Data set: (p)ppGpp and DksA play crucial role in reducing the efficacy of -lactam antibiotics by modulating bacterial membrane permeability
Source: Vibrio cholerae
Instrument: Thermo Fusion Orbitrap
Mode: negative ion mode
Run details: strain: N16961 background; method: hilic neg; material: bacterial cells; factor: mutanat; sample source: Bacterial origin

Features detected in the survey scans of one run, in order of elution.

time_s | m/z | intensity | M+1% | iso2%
88 | 248.9734 | 5.6e3 | - | -
88 | 161.0454 | 4.7e3 | - | -
90 | 229.9889 | 2.1e4 | - | -
90 | 179.0381 | 1.9e4 | - | -
90 | 120.9276 | 1.9e4 | - | -
90 | 162.0785 | 1.6e4 | - | -
90 | 134.9433 | 1.5e4 | - | -
90 | 160.9412 | 1.0e4 | - | -
90 | 317.0993 | 1.0e4 | - | -
90 | 314.7311 | 9.8e3 | - | -
90 | 290.8407 | 8.7e3 | - | -
90 | 227.0050 | 8.0e3 | - | -
90 | 164.0716 | 7.7e3 | - | -
90 | 116.0715 | 6.8e3 | - | -
90 | 382.8864 | 5.6e3 | - | -
90 | 123.9019 | 5.5e3 | - | -
90 | 316.7284 | 5.1e3 | - | -
92 | 138.0559 | 3.3e4 | - | -
92 | 135.9208 | 2.3e4 | - | -
92 | 118.9181 | 2.0e4 | - | -
92 | 99.9256 | 1.7e4 | - | -
92 | 130.9572 | 1.1e4 | - | -
92 | 236.9713 | 1.0e4 | - | -
92 | 114.9339 | 9.6e3 | - | -
92 | 213.8799 | 9.0e3 | - | -
92 | 182.0458 | 8.5e3 | - | -
92 | 266.7961 | 8.0e3 | - | -
92 | 91.0300 | 7.1e3 | - | -
92 | 234.1582 | 6.8e3 | - | -
92 | 136.9967 | 4.9e3 | - | -
92 | 348.9254 | 4.9e3 | - | -
94 | 96.9696 | 5.2e4 | - | -
94 | 155.0016 | 4.6e4 | - | -
94 | 259.8163 | 4.1e4 | - | -
94 | 201.8021 | 2.1e4 | - | -
94 | 98.9667 | 1.8e4 | - | -
94 | 119.9468 | 1.8e4 | - | -
94 | 121.0403 | 1.0e4 | - | -
94 | 687.9808 | 9.3e3 | - | -
94 | 699.4797 | 7.9e3 | - | -
